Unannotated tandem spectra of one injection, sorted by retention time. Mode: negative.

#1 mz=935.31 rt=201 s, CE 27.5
539.23   94.0
540.30   23.9
541.25   10.1
557.26   4.9
619.20   34.7
620.23   16.4
637.30   100.0
638.31   34.5
739.71   5.2
761.71   7.8
815.46   4.1
823.96   6.2
825.07   4.7
857.69   8.8
858.37   4.7
873.88   5.5
890.14   6.8
890.91   6.0
903.28   6.7
904.10   9.6
911.68   6.4
912.49   4.6
916.32   11.1
917.27   57.9
918.29   34.0
925.94   33.3
926.70   13.1

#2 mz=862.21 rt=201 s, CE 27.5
321.21   4.5
607.38   4.5
640.42   4.7
723.44   34.2
724.23   25.4
732.66   20.6
737.53   5.3
742.23   10.6
750.45   6.1
751.11   6.4
755.21   6.1
763.35   36.9
764.08   32.3
772.31   75.9
773.04   100.0
773.92   4.1
779.32   4.2
781.41   6.4
802.50   10.3
803.54   8.8
804.46   8.9
819.53   6.8
829.84   4.4
831.01   38.0
834.66   4.6
839.78   16.5
840.57   10.2
843.76   33.1
844.60   44.2
845.67   8.4
851.78   5.5
853.00   55.8

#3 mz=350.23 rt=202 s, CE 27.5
211.14   11.5
245.10   20.5
263.09   100.0

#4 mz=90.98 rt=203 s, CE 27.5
58.97   4.7
70.99   7.6
74.91   1.2
88.99   4.3
90.94   100.0

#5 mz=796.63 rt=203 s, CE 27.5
704.04   6.6
709.90   4.3
746.72   4.0
752.37   88.8
753.17   10.1
779.16   39.1
784.67   100.0
785.48   16.7

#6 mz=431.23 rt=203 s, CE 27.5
241.13   10.2
243.25   6.2
273.18   19.2
274.07   5.0
275.11   16.8
287.11   5.2
290.09   9.6
305.23   41.8
306.27   7.6
317.12   8.3
319.14   82.2
320.12   19.1
349.17   100.0
350.11   21.6
351.11   85.3
352.23   13.9
355.25   15.9
356.33   4.3
386.40   9.1
387.32   6.4
412.27   17.0
413.20   10.0

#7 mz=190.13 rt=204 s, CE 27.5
146.96   100.0
148.00   9.3
175.03   12.2
189.97   37.5

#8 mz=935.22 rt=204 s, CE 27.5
539.27   85.1
540.35   22.7
557.50   8.8
619.28   49.8
620.24   10.7
637.27   100.0
638.27   25.4
822.23   6.4
857.59   5.4
904.73   4.2
916.99   21.2
917.69   29.6
926.01   40.1

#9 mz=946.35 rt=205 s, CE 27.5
539.25   11.3
561.27   28.0
562.32   13.7
641.29   6.4
659.23   100.0
660.25   36.5
661.35   9.6
672.11   4.2
677.32   4.7
818.59   6.5
926.60   4.7
928.42   4.5
937.11   4.3

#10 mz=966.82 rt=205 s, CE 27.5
539.32   75.7
540.28   14.9
601.13   23.0
603.01   14.4
605.20   8.0
619.24   15.6
620.22   8.9
621.16   8.6
637.17   72.9
638.17   15.2
691.98   9.9
693.31   11.7
699.21   100.0
700.21   38.6
701.21   76.9
702.21   20.8
703.20   25.0
717.36   11.1
719.31   9.4
866.24   11.8
867.28   24.8
868.41   20.7
888.51   22.1
889.34   26.0
890.14   27.7
897.45   8.6
934.84   20.0
936.16   44.1
937.05   12.6
944.13   21.6
945.09   12.6
948.19   43.7
949.06   44.7
949.95   23.4
956.79   37.6
957.66   15.6

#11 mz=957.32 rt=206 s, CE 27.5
530.49   7.5
539.40   18.9
540.44   7.1
561.38   24.2
562.30   17.0
583.15   20.2
641.22   10.9
658.55   12.5
659.27   39.5
660.22   9.7
661.41   9.6
681.14   100.0
682.28   15.1
683.20   21.1
699.58   8.2
710.46   8.0
829.83   22.8
845.03   10.8
853.34   10.8
864.94   15.7
866.07   18.8
904.36   15.2
908.35   7.5
917.13   8.8
922.00   8.8
926.36   6.8
927.53   23.9
931.43   8.2
934.33   7.1
937.56   20.7
938.78   24.2
939.65   44.3
940.55   30.2
947.10   13.8
948.10   26.2
949.16   9.9

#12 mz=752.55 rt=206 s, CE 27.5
641.50   100.0
642.36   23.6

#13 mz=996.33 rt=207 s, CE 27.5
812.14   7.6
872.48   4.7
884.02   4.8
936.19   4.1
942.13   7.7
950.83   10.4
951.53   21.7
955.88   4.7
957.08   28.3
957.93   7.1
963.00   7.6
963.84   5.3
964.83   56.4
965.85   55.6
966.55   63.6
972.19   100.0
972.99   25.3
973.73   5.9
974.63   6.9
977.93   45.9
979.30   5.5
981.11   74.5
982.10   8.4
986.77   7.5

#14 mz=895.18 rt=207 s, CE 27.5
783.58   5.1
835.22   4.3
841.13   7.2
849.93   13.3
850.60   11.8
856.17   24.6
862.06   5.3
865.20   98.8
871.00   46.8
871.64   55.8
877.09   11.0
880.08   100.0
881.03   6.0

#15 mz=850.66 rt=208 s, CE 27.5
739.62   100.0
740.52   6.7

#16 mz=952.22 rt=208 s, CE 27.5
844.59   4.4
898.11   6.0
907.11   18.1
907.81   7.4
913.22   28.1
913.95   8.5
919.09   6.6
922.08   96.8
922.92   16.3
928.19   100.0
928.91   26.5
933.90   5.8
934.65   10.1
936.95   55.8
937.67   41.0

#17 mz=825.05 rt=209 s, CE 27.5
537.62   5.9
540.45   4.9
571.27   8.1
693.42   5.2
699.52   7.1
702.99   6.2
706.23   5.6
713.32   29.5
714.11   41.3
714.87   21.2
717.08   45.0
717.91   11.0
718.97   4.6
725.77   10.0
726.67   13.2
760.47   25.2
761.34   10.1
764.76   59.3
765.46   100.0
769.43   61.1
770.15   13.5
772.47   4.5
780.33   9.9
783.89   7.7
790.84   8.6
795.90   5.1
801.40   7.2
803.13   9.8
804.10   14.1
805.66   5.0
807.40   9.0
808.29   23.4
811.55   40.4
812.40   10.2
813.10   5.1
814.96   11.7

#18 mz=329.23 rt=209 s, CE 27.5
253.11   5.3
271.15   100.0
272.25   12.8
311.18   33.8
312.16   6.5

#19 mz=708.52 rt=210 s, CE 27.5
669.58   8.0
675.40   6.1
678.36   32.1
679.08   43.5
684.50   61.9
685.48   6.1
690.60   11.9
693.32   100.0
693.94   67.5

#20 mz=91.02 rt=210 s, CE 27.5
59.00   5.9
71.00   9.6
89.00   3.0
90.96   100.0

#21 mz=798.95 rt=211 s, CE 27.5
680.22   4.6
708.87   5.4
709.96   20.0
738.79   21.5
739.45   7.5
743.83   23.2
760.83   16.8
765.25   100.0
766.35   14.4
775.56   8.8
779.44   6.7
781.53   4.5
783.17   25.1

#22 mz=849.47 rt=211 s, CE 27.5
708.54   4.7
760.87   13.6
775.56   4.6
789.72   5.2
794.25   14.8
811.97   7.0
816.15   100.0

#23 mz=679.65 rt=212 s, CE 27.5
462.23   4.1
472.03   8.3
506.99   5.0
516.77   9.6
609.12   4.9
635.34   6.2
647.55   4.2
649.29   12.8
652.74   100.0
653.64   7.2

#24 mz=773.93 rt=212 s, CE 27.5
726.03   5.0
754.25   21.1
758.58   100.0
760.72   4.5
762.83   6.5

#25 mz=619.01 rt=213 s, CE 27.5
473.81   7.7
483.81   8.5
600.28   4.4
603.19   22.2
606.65   100.0
610.10   6.5

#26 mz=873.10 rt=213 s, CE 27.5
779.73   7.9
828.54   67.9
829.32   19.6
834.87   6.7
848.04   4.5
849.67   4.7
854.98   24.5
855.88   14.1
860.19   5.5
860.99   100.0
862.16   7.4

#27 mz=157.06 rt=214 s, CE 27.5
82.97   0.8
94.95   0.8
111.34   1.8
111.99   1.2
112.98   5.2
124.14   0.5
127.94   0.8
138.14   1.1
139.12   5.1
142.02   1.0
157.04   100.0

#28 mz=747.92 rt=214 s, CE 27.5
516.79   4.1
666.86   6.7
689.17   11.4
692.67   8.9
699.17   7.1
702.89   6.1
703.57   100.0
709.94   11.1
710.97   8.7
714.44   99.0
721.36   5.4
727.98   11.8
729.06   4.1
732.37   38.5
733.02   13.3
736.82   18.8
737.45   4.9

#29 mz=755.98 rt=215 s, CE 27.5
371.11   10.2
663.48   4.6
672.84   4.5
687.86   12.4
693.46   6.1
697.21   15.4
697.85   5.8
699.36   36.0
700.38   8.1
701.58   11.7
704.62   11.8
710.60   4.0
735.62   25.9
736.38   33.2
738.39   7.7
739.84   47.8
740.47   100.0
741.48   22.4
742.39   16.4
744.80   65.4
745.53   5.6
746.97   39.1
747.98   19.4

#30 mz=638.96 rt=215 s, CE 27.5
511.25   5.7
516.68   18.8
517.51   7.9
541.44   4.0
599.65   6.6
603.27   100.0
603.97   15.0
608.63   5.2
612.04   42.1
618.02   8.9
622.75   4.6
625.96   8.0
626.63   67.1
630.05   22.3

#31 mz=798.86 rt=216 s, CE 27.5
754.06   31.5
754.70   30.0
760.77   9.4
764.83   9.3
765.44   100.0
775.37   7.4
776.10   8.9
783.42   24.8
787.64   13.8

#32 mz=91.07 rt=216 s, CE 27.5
58.96   6.3
70.95   9.0
88.93   2.6
90.87   100.0

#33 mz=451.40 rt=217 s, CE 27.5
225.12   100.0
226.12   10.4
351.14   4.1
367.28   13.6
433.30   48.9
434.41   13.5

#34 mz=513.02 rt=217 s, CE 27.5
424.18   5.1
451.36   100.0
468.45   5.1
494.35   7.7
495.23   15.0

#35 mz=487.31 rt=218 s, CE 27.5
242.13   13.3
355.77   5.9
357.34   6.8
372.80   7.1
394.40   5.2
412.21   100.0
413.18   10.0
425.14   4.8
426.41   5.6
442.31   12.5
443.37   9.5
451.34   86.7
452.49   19.4
468.14   20.0
469.24   33.1
470.45   5.3

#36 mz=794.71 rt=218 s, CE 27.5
742.30   5.4
776.67   10.5
777.61   4.8
785.62   100.0
786.48   11.4

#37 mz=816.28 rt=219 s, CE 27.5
456.25   8.1
456.94   14.9
491.13   5.5
492.06   45.1
492.92   5.1
526.39   4.7
557.10   5.3
580.72   4.3
585.58   5.3
609.72   5.3
637.27   4.3
733.88   4.8
737.22   10.8
753.28   39.0
754.16   6.7
757.26   9.2
759.06   8.1
761.13   7.2
762.13   25.9
773.80   10.6
774.63   5.7
777.19   4.5
779.35   6.6
780.25   5.1
785.38   9.3
786.24   13.1
791.66   7.0
795.78   25.8
796.40   35.8
797.41   7.0
800.82   100.0
801.52   24.2
802.71   35.2
805.06   26.7
807.82   17.0
808.48   4.1

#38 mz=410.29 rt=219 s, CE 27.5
127.91   22.8
219.21   7.4
263.06   45.2
264.15   9.8
281.14   53.9
282.06   6.5
392.19   100.0
393.29   16.1

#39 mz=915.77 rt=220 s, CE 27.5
871.36   7.1
897.98   11.5
906.73   100.0
907.68   22.0

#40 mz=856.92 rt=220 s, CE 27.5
708.38   4.2
717.04   7.5
746.78   5.7
792.63   18.5
796.51   5.0
797.14   100.0
801.69   19.5

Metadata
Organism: Rattus norvegicus
Mass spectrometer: Thermo Q Exactive Orbitrap
Study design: Study of cerebral metabolite pools in rat brain after acute cocaine injection and after withdrawal following repeated cocaine, compared with controls.
Sample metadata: method: negative mode, reversed phase C18-PFP; material: brain tissue; chromatography: Reversed phase; ACE Excel 2 C18-PFP (100 x 2.1mm, 2um)
Title: Cocaine administration and withdrawal
